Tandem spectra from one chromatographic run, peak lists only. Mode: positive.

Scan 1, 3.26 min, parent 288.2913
strong (>30%): 288.287
medium (5-30%): 102.093 109.057 119.875 120.104 121.103 144.101 147.129 156.102 158.125 160.159 185.131 189.023 223.131 242.252 244.267 253.191 255.907 256.114 273.213 286.281 286.314

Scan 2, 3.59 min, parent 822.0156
strong (>30%): 220.935 240.160 263.902 324.884 369.225 413.273 445.949 527.183 573.619 577.061 581.933 596.454 601.437 605.112 611.951 695.936 756.105 761.609 763.180 801.751 822.012
medium (5-30%): 693.939

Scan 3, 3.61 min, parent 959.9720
strong (>30%): 959.962
medium (5-30%): 129.104 294.942 386.470 448.803 452.127 465.139 500.804 529.443 549.955 595.283 697.438 762.092 791.852 856.050 901.974 940.968 941.466 957.992 958.194

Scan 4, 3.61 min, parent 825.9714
strong (>30%): 825.964
medium (5-30%): 128.950 133.986 161.024 227.958 286.941 332.875 361.382 376.960 447.914 469.945 499.300 544.806 555.190 581.922 582.855 583.930 689.734 695.937 723.804 761.049 805.960

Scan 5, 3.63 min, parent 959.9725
strong (>30%): 959.964
medium (5-30%): 390.274 395.984 827.681 957.996
weak (<5%): 175.036 221.114 294.932 302.983 333.358 371.988 429.088 430.915 554.932 668.883 679.419 825.999 840.983 909.467 941.500 949.957 956.027

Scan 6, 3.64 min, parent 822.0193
strong (>30%): 149.948 226.946 245.887 250.927 310.982 357.910 379.181 434.284 470.213 491.089 548.030 555.978 581.932 678.853 693.947 694.955 695.936 731.260 810.821 819.360 822.016

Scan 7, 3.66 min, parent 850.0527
strong (>30%): 807.998 850.046
medium (5-30%): 314.996 325.272 375.015 380.904 413.253 414.277 425.159 431.345 477.883 490.931 493.797 543.954 551.104 575.862 618.393 655.940 675.976 809.012 810.009 847.947

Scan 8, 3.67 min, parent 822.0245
strong (>30%): 119.094 281.987 308.996 335.137 337.901 339.934 343.086 354.908 469.923 488.772 489.362 525.863 556.040 574.855 581.941 693.911 693.948 694.960 723.820 747.554 779.997 822.018

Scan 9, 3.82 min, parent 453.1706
strong (>30%): 273.181 295.191 297.823 322.275 323.183 341.230 376.373 383.892 387.253 393.213 406.821 440.206 450.271 451.336

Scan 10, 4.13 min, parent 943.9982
strong (>30%): 943.991
medium (5-30%): 147.992 158.960 270.975 539.181 600.252 672.832 758.477 893.972 898.446 908.832
weak (<5%): 250.175 413.269 575.791 926.259

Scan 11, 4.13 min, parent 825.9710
strong (>30%): 825.962
medium (5-30%): 175.991 329.944 337.901 357.908 360.883 372.230 373.267 377.907 391.235 438.896 470.904 490.076 543.130 578.995 581.933 619.933 652.052 655.063 693.953 695.944 824.033

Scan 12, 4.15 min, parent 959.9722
strong (>30%): 959.965
medium (5-30%): 756.784 957.992
weak (<5%): 161.957 242.928 330.903 371.946 415.258 442.095 457.909 553.073 581.929 673.224 713.958 715.918 763.973 788.821 789.961 857.763 884.180 891.843 893.668

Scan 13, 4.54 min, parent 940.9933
strong (>30%): 135.004 203.068 261.140 371.080 399.187 422.230 541.324 579.785 713.833 714.769 723.848 759.667 820.810 871.992 899.360 923.990 929.497

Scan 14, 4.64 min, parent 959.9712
strong (>30%): 959.962
medium (5-30%): 442.477 849.008 870.757 870.875 875.509 881.750 940.988 950.008 957.985
weak (<5%): 226.946 239.103 576.976 724.817 823.896 831.626 845.839 862.526 874.037 876.428 914.663 922.985

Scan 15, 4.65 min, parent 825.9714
strong (>30%): 825.963
medium (5-30%): 128.953 132.090 226.952 235.101 264.880 265.905 272.021 288.930 332.955 371.094 417.122 469.914 511.793 560.823 581.924 594.061 664.998 693.947 694.934 789.985 810.311

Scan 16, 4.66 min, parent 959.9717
strong (>30%): 957.989 959.965
medium (5-30%): 245.005 701.313 941.020 942.038
weak (<5%): 182.024 323.230 375.921 390.259 568.925 610.805 641.504 657.996 755.597 766.208 776.151 822.429 861.217 931.099 941.518 950.459

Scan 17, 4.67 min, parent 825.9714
strong (>30%): 825.963
medium (5-30%): 176.993 189.086 201.972 226.955 254.922 287.130 301.140 345.058 368.893 371.938 445.164 467.929 471.915 484.917 562.851 563.919 581.937 673.834 693.938 694.960 695.947

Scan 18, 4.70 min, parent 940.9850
strong (>30%): 369.192 396.932 417.158 437.867 489.860 601.745 604.932 678.279 699.954 706.810 722.697 738.328 759.645 784.735 788.950 820.803 827.058 848.822 891.391 893.770 911.570

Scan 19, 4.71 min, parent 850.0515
strong (>30%): 807.997 809.001 850.048
medium (5-30%): 107.965 129.985 158.960 164.931 309.986 382.019 418.069 425.081 427.279 465.212 493.019 511.955 512.847 626.023 660.530 675.995 771.788 772.977 847.979

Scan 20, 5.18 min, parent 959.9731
strong (>30%): 959.962
medium (5-30%): 339.975 416.260 441.301 485.132 542.027 599.009 614.805 691.972 770.058 866.844 957.985
weak (<5%): 556.899 603.801 782.779 814.031 835.308 859.209 871.879

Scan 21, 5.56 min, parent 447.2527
strong (>30%): 447.250
medium (5-30%): 113.960 127.146 173.026 174.032 175.023 225.044 301.216 310.169 315.226 319.149 387.888 411.745
weak (<5%): 159.115 297.216 307.113 312.106 312.300 377.227 383.154 407.203 445.242

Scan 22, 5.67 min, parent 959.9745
strong (>30%): 959.964
medium (5-30%): 175.142 250.911 361.227 413.277 414.267 438.837 481.151 541.170 583.283 661.850 691.653 721.113 764.858 786.552 802.478 831.613 843.755 889.193 894.691 936.419 957.981

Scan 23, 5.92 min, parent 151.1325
strong (>30%): 135.105 151.134
medium (5-30%): 134.096 136.106

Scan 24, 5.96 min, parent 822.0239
strong (>30%): 231.929 325.093 326.907 335.914 352.831 355.891 409.165 441.167 469.924 495.859 518.890 611.257 625.794 693.954 712.025 712.344 718.748 727.745 747.739 765.288 774.366 814.991

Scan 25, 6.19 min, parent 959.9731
strong (>30%): 959.963
medium (5-30%): 159.090 176.065 304.947 485.557 500.283 524.778 543.334 550.096 591.420 616.820 638.267 684.069 688.783 697.649 734.805 803.234 856.312 919.747 922.000 929.824 957.994

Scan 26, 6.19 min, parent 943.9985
strong (>30%): 943.990
medium (5-30%): 132.076 159.093 227.958 231.115 256.131 265.966 269.137 299.016 354.230 369.229 377.114 440.249 486.236 514.227 539.294 539.339 575.776 626.137 722.926 867.354 923.559

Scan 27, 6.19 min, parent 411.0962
strong (>30%): 411.094
medium (5-30%): 144.096 145.104 194.907 227.042 286.122 308.995 323.143 325.161 331.109 341.203 342.239 352.287 359.252 371.169
weak (<5%): 213.048

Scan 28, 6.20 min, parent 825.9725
strong (>30%): 825.964
medium (5-30%): 145.065 218.073 220.954 292.895 353.171 401.193 411.069 453.957 518.881 524.978 552.147 581.746 581.921 631.212 676.553 693.941 694.978 712.726 783.369 822.257 823.023

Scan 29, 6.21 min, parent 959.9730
strong (>30%): 959.964
medium (5-30%): 158.965 218.924 227.943 240.888 248.142 261.117 288.913 359.773 364.301 391.006 424.482 471.038 746.831 900.977 902.429 913.409 913.878 941.005 944.965 957.986

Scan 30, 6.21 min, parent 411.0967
strong (>30%): 411.093
weak (<5%): 140.064 151.042 193.102 206.877 224.074 283.047 297.075 300.084 352.291 353.294 359.249 365.297 366.276 369.360 371.168 375.906 395.295 396.733 403.065 408.203

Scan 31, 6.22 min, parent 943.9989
strong (>30%): 943.990
medium (5-30%): 85.093 159.085 200.955 216.109 232.111 311.021 369.211 370.221 413.099 440.240 447.122 630.817 639.386 671.397 708.943 738.441 783.959 785.336 874.720 895.239 923.523

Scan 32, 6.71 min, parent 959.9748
strong (>30%): 959.961
medium (5-30%): 200.950 226.946 396.225 437.146 463.192 509.943 562.151 589.325 760.581 780.357 875.702 885.760 889.958 897.932 908.350 919.022 937.168 940.985 957.969 958.070 958.169

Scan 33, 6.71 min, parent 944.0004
strong (>30%): 943.987
medium (5-30%): 158.969 226.955 356.233 405.922 424.892 451.014 465.237 496.923 595.025 634.746 751.165 763.427 792.720 817.253 830.832 870.794

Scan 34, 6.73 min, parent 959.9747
strong (>30%): 959.962
medium (5-30%): 78.935 140.068 167.003 205.089 244.120 262.031 287.967 345.153 420.102 482.911 599.344 646.305 657.989 691.742 801.688 848.931 877.234 880.721 915.568 943.295 957.965

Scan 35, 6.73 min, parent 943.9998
strong (>30%): 943.990
medium (5-30%): 203.028 226.953 247.096 352.894 451.222 465.864 606.356 624.867 810.293 814.252 846.092 941.840

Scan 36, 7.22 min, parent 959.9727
strong (>30%): 959.961
medium (5-30%): 149.064 158.973 219.050 321.247 447.206 480.981 554.857 585.872 592.320 757.841 775.800 802.359 837.334 842.941 861.345 862.706 888.256 900.821 925.205 957.055 957.987

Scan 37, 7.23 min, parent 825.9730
strong (>30%): 825.962
medium (5-30%): 132.986 226.946 254.928 339.894 343.259 357.899 378.828 425.922 458.851 503.395 519.979 551.899 583.928 671.711 693.948 695.963 726.961 756.696 759.968 765.728 781.743

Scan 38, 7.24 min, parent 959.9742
strong (>30%): 959.961
medium (5-30%): 302.215 343.230 421.143 425.397 593.222 731.556 781.120 905.893 913.463 915.888 934.964 958.014
weak (<5%): 226.949 252.911 500.167 606.763 647.409 696.834 823.233 888.309 912.687

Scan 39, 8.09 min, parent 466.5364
strong (>30%): 466.531
medium (5-30%): 133.084 135.001 209.032 223.065 226.949 260.924 262.927 262.949 283.201 292.220 321.236 332.944 360.006 382.330 401.177 405.942 429.330 451.361 463.273 463.305 463.780

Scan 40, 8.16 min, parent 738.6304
strong (>30%): 474.384 738.623
medium (5-30%): 144.101 158.961 162.112 226.946 233.185 236.151 263.146 264.265 264.925 395.905 413.259 470.834 472.381 475.382 482.378 483.389 500.392 592.858 599.115 627.936

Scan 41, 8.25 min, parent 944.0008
strong (>30%): 943.989
medium (5-30%): 111.082 157.026 159.962 210.912 216.923 217.087 273.062 278.887 301.969 307.887 327.933 328.936 369.949 546.986 600.924 609.094 691.538 746.798 821.315 833.865 891.384

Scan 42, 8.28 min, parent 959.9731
strong (>30%): 959.962
medium (5-30%): 95.010 134.027 226.946 270.974 334.238 362.924 413.261 430.906 445.340 464.885 465.310 607.999 660.192 661.839 699.552 767.806 830.845 895.787 899.919 912.831 957.991

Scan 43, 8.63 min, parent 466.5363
strong (>30%): 466.532
medium (5-30%): 129.987 164.125 242.282 283.178 313.289 327.926 368.148 382.268 411.326 422.353 440.231 463.288 463.336 463.788 463.835 464.028 464.305

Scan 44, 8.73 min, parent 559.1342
strong (>30%): 559.128
medium (5-30%): 203.073 218.915 243.061 286.163 289.902 300.063 301.205 353.904 371.129 374.094 393.059 422.889 489.983 500.590 500.818 509.994 519.289 540.481 556.805
weak (<5%): 424.901 557.321

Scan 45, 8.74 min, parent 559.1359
strong (>30%): 559.131
weak (<5%): 153.061 177.107 193.975 225.061 227.057 264.925 283.042 299.088 356.066 356.910 357.136 371.232 372.128 373.100 420.710 479.541 498.518 512.500 545.298 556.312 557.440

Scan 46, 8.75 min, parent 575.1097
strong (>30%): 575.106
medium (5-30%): 158.970 254.131 266.330 288.913 293.174 298.160 306.900 357.173 376.245 413.269 427.053 437.192 441.284 521.568 540.365 561.303 568.692 572.310 573.381 573.437

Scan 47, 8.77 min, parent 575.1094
strong (>30%): 575.103
medium (5-30%): 198.948 248.895 313.824 331.037 359.225 451.336 545.349 573.157
weak (<5%): 191.125 280.962 323.186 379.964 400.990 409.310 511.271 519.017 528.166 541.846 548.855 552.352 567.829

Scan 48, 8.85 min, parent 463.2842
strong (>30%): 107.079 245.070 283.087 295.014 351.800 386.173 393.208 415.185 424.158 445.164

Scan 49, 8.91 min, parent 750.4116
strong (>30%): 709.377 710.382 711.372
medium (5-30%): 226.954 281.175 296.951 312.261 353.919 373.802 379.258 419.192 439.342 468.187 475.922 598.833 658.842 693.340 709.444 710.834 712.384 712.948 746.849

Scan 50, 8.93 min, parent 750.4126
strong (>30%): 709.378 710.382 711.376
medium (5-30%): 97.101 167.072 173.093 216.923 265.175 270.981 296.122 313.081 409.100 499.148 522.237 646.453 682.821 693.338 711.473 711.960 712.378 713.384 746.874

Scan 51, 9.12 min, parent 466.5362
strong (>30%): 466.531
medium (5-30%): 155.010 159.970 173.075 195.018 215.255 243.943 249.146 264.927 283.101 302.858 315.020 343.019 356.360 382.233 409.265 421.800 431.096 431.228 442.141 463.782 464.278

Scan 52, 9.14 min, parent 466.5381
strong (>30%): 466.532
medium (5-30%): 129.987 184.881 188.105 201.115 265.964 311.214 323.218 325.189 367.819 430.080 431.084 431.233 432.093 444.156 448.170 448.301 463.269 463.298 463.776 464.272 464.303

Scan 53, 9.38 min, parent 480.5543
strong (>30%): 480.547
medium (5-30%): 100.906 129.990 149.098 155.149 217.099 240.271 242.286 243.288 243.937 256.302 321.072 353.186 366.885 412.881 419.217 427.929 441.313 442.292 478.248 478.313 478.409

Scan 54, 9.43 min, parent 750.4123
strong (>30%): 709.378 710.382 711.382
medium (5-30%): 693.351 712.379
weak (<5%): 245.235 315.056 540.716 574.495 696.342 709.547 713.378 748.433 750.408

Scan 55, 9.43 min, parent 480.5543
strong (>30%): 95.087 201.138 242.289 262.921 271.089 276.933 278.177 411.240 415.278 431.340 435.296 478.195

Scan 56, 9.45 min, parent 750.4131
strong (>30%): 709.378 710.383 711.378
medium (5-30%): 226.954 270.978 694.348 709.592 712.381 713.381 750.408
weak (<5%): 233.070 333.209 442.294 541.262 547.186 551.291 578.793 629.433 693.341 710.158 711.958 714.411

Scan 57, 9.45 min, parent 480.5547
strong (>30%): 480.548
medium (5-30%): 133.062 142.990 203.141 254.140 307.193 325.143 331.362 392.865 441.298 443.309
weak (<5%): 165.148 256.295

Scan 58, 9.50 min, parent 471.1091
strong (>30%): 116.049 172.114 286.027 469.288
medium (5-30%): 123.121 129.149 141.128 173.028 211.074 286.796 295.995 351.124 360.800 362.931 373.221 402.278 407.805 422.233 429.358 439.258 450.267 453.325

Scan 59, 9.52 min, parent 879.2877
strong (>30%): 471.105 472.108 473.102
medium (5-30%): 172.115 474.103 475.099
weak (<5%): 286.037

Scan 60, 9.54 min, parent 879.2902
strong (>30%): 471.106 473.101
medium (5-30%): 172.115 286.038 472.108 474.102 475.097
weak (<5%): 116.054

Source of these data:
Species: Cyanobacteria
Instrument: maXis
Preparation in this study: Cyanobacterial extracts fractionated in 96-well plates, analyzed by LC-ESI-qToF MS/MS on a maXis instrument.
This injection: method: LC-ESI-qToF MS/MS, maXis
Dataset: Cyanobacteria
Accession: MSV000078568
